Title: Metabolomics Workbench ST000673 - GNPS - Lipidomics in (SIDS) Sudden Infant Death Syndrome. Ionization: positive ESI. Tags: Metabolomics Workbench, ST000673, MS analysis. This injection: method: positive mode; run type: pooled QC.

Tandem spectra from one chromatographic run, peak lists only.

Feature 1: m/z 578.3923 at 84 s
strong (>30%): 578.391 520.341
medium (5-30%): 561.276 502.327 451.165 184.074
weak (<5%): 395.101

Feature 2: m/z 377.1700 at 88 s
strong (>30%): 377.172 317.179
medium (5-30%): 256.965 159.117

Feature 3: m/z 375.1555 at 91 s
strong (>30%): 375.158 173.057 157.100
medium (5-30%): 358.233 225.087 142.077 141.069
weak (<5%): 340.312 340.247 340.228 334.226 294.220 293.175 292.246 284.180 229.925 205.091 129.077

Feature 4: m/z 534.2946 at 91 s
strong (>30%): 534.294
medium (5-30%): 517.392 499.383 481.365 475.225
weak (<5%): 532.572 517.211 493.142 478.263 439.137 403.363 383.134 355.266 313.274 255.160 253.142 221.161 184.073 162.955 161.138 104.105 86.098

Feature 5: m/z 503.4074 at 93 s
strong (>30%): 486.315
medium (5-30%): 485.401 485.311 444.278 444.261 406.370 360.215 297.064 251.106 119.088
weak (<5%): 486.376 467.391 467.302 359.191 292.237 291.234 286.210 233.086 189.165 171.102 88.111

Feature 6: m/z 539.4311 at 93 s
strong (>30%): 539.429 521.420 503.408
medium (5-30%): 522.425 504.413 486.402 485.396 468.395 467.388 391.358 379.279
weak (<5%): 405.371 394.305 392.360 375.365 361.274 349.309 343.261 319.226 223.168

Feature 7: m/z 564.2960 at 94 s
strong (>30%): 564.298 547.268 340.254 339.250 119.086
medium (5-30%): 555.913 547.438 529.424 413.193 279.126 133.065 88.116
weak (<5%): 546.415 523.307 477.215 413.213 248.180 247.174 133.080 129.061

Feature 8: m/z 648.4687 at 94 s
strong (>30%): 648.464 631.443 613.428 527.358
medium (5-30%): 441.284 357.264 343.251 271.189 257.174
weak (<5%): 631.197

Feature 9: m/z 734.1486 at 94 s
strong (>30%): 734.148 638.159 616.177
medium (5-30%): 674.228 594.169 521.140
weak (<5%): 674.183

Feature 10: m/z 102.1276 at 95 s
strong (>30%): 102.130 60.048
medium (5-30%): 74.099 60.085 58.068
weak (<5%): 72.082

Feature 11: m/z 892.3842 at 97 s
strong (>30%): 892.380 638.159
medium (5-30%): 656.169 594.167
weak (<5%): 521.143

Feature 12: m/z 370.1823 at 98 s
strong (>30%): 370.182 227.126 219.174
medium (5-30%): 353.274 203.142 165.091 157.102 148.088
weak (<5%): 353.208 335.292 258.053 203.106 185.131 164.017 149.094 142.077 136.024 133.066 121.064

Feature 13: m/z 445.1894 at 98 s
strong (>30%): 445.189
medium (5-30%): 389.126 335.175 333.060 223.052
weak (<5%): 428.329 297.132 279.117 279.103 271.212 271.201 267.115 257.032 241.189 241.065 239.017 215.149 213.166 205.043 156.979 147.115 141.073 115.051 59.079 57.075

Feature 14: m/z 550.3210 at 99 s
strong (>30%): 533.288 119.086
medium (5-30%): 507.252 413.196 399.216 309.132 279.120 237.165 133.065
weak (<5%): 533.410 533.187 297.130 235.146 175.062 135.081

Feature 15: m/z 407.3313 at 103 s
strong (>30%): 407.335 347.187 325.212 239.150
medium (5-30%): 390.123 390.099 389.333 389.309 371.332 349.210 348.198 344.228 282.052 223.067 177.116 155.010 133.083 100.114 89.067

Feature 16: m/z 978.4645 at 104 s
strong (>30%): 674.229 616.177
medium (5-30%): 978.459

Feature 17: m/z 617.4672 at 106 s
strong (>30%): 617.475 558.167
medium (5-30%): 599.463 557.167 499.155 498.150

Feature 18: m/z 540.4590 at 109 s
strong (>30%): 523.430 505.425 487.413
medium (5-30%): 522.427 499.198 480.341 469.403 459.422
weak (<5%): 522.355 451.398 391.357 389.352 343.270 281.251 221.198 207.173

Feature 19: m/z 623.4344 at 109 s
strong (>30%): 343.195
medium (5-30%): 522.357
weak (<5%): 184.075

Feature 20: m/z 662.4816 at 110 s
strong (>30%): 662.485 645.461 627.450 541.374
medium (5-30%): 602.448 602.376 455.305 371.281 343.253 321.195 285.202 257.172
weak (<5%): 632.134 602.398 322.203 320.200 315.219 171.102

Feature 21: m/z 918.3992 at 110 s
strong (>30%): 918.397 638.157
medium (5-30%): 656.169 594.168 521.139

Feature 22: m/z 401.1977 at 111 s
strong (>30%): 401.197
medium (5-30%): 342.281 341.185 319.193
weak (<5%): 384.298 384.239 360.222 352.308 341.272 341.095 337.215 281.172 133.067 88.112 86.034 85.030

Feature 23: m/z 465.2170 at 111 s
strong (>30%): 465.219 331.145 237.164 235.147
medium (5-30%): 448.346 313.134 281.112 225.064 223.149 220.125 197.071 131.086 119.087
weak (<5%): 447.354 430.338 299.119 165.044

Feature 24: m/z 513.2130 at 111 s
strong (>30%): 513.214 457.152

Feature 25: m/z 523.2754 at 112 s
strong (>30%): 505.350 184.074
medium (5-30%): 340.294 185.076 125.001 105.111 104.108
weak (<5%): 86.097

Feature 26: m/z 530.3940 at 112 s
strong (>30%): 513.343
medium (5-30%): 427.270 257.176
weak (<5%): 171.102

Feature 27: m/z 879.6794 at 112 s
strong (>30%): 599.437 319.195
medium (5-30%): 599.234
weak (<5%): 879.688 739.884 599.389 544.339

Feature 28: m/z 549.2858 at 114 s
strong (>30%): 549.286
medium (5-30%): 532.279 119.086 59.063
weak (<5%): 531.449 531.367 490.248 437.192 435.169 412.182 398.200 264.131 263.128 185.073 184.072 133.067 120.089

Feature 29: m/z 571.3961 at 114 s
strong (>30%): 372.232 371.228 133.086
medium (5-30%): 554.438 178.116 177.112 134.090 89.061 59.063
weak (<5%): 512.286 457.160 328.208 327.204 283.178 221.136

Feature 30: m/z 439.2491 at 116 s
strong (>30%): 439.245 319.196
medium (5-30%): 422.358 421.289 379.215 285.298 267.288 266.284 263.126
weak (<5%): 320.198 239.148 207.101 135.083

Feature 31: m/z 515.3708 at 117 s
strong (>30%): 515.366
medium (5-30%): 459.158
weak (<5%): 498.417 497.369 497.317 497.241 480.404 462.423 462.393 458.158 456.297 452.427 444.394 434.407 432.234 416.214 415.212 411.259 303.231 301.214 295.226 291.196 273.182 265.178 247.175 247.162 237.144 235.133 235.126 119.086 101.111 100.114

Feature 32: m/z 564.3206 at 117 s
strong (>30%): 564.320 547.435 547.272 529.425 413.194 340.256 339.247
medium (5-30%): 547.331 511.410 504.269 493.419 493.393 491.232 463.309 445.267 435.171 433.339 433.328 415.312 284.189 283.181 263.126 235.147 219.174 133.065 119.085 100.114 74.098
weak (<5%): 546.326 413.342 403.353 397.322 293.134 277.221 183.043 145.104

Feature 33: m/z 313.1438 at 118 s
strong (>30%): 205.086 149.023 91.055
medium (5-30%): 296.159 255.176 239.075 212.095 65.042
weak (<5%): 296.234 271.944 211.133 57.078

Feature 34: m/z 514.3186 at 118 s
strong (>30%): 461.402 458.156 457.146 451.421 415.217 100.113
medium (5-30%): 510.354 497.427 497.408 496.365 479.400 443.391 433.405 433.385 428.272 425.376 347.287 263.238 186.077 185.079 184.072 119.083 109.106
weak (<5%): 497.376 496.355 494.348 451.398 329.198 290.143 258.185 257.177 187.149 169.158 159.118 135.081 83.088

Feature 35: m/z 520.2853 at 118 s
strong (>30%): 503.255 447.193
medium (5-30%): 520.283 313.121 184.074
weak (<5%): 502.331 369.182 283.110 171.117

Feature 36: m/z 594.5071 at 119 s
strong (>30%): 594.499 559.470
medium (5-30%): 577.474 541.458 535.273 523.443 463.373 449.364 447.382 277.217 184.075
weak (<5%): 511.363 429.370 401.337 95.085

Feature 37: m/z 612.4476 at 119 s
strong (>30%): 612.445 595.493 577.482 559.474
medium (5-30%): 523.449 435.347 405.375 391.358 375.359
weak (<5%): 541.461 463.391 403.355 357.347 279.233 185.117 100.112

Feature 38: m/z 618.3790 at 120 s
strong (>30%): 618.375
medium (5-30%): 559.165 531.274 88.114
weak (<5%): 558.167 397.200 263.129 119.086 88.077

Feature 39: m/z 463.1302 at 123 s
strong (>30%): 371.101 355.072 281.050 223.061 207.031
medium (5-30%): 463.125 445.354 403.175 345.210 343.192 342.011 297.083 266.990 265.019 209.008 149.053 149.042
weak (<5%): 359.183 267.009

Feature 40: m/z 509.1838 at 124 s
strong (>30%): 509.187
medium (5-30%): 492.226 453.123 436.159 380.099 379.096 223.051
weak (<5%): 491.407 451.232 436.187 435.162 397.061 397.048 379.196 378.101 378.081 351.218 335.179 324.037 323.043 323.028 321.032 284.171 279.127 271.201 251.054 241.065 205.048 195.061 184.073 175.018 159.078 147.016 129.010 104.110 88.113
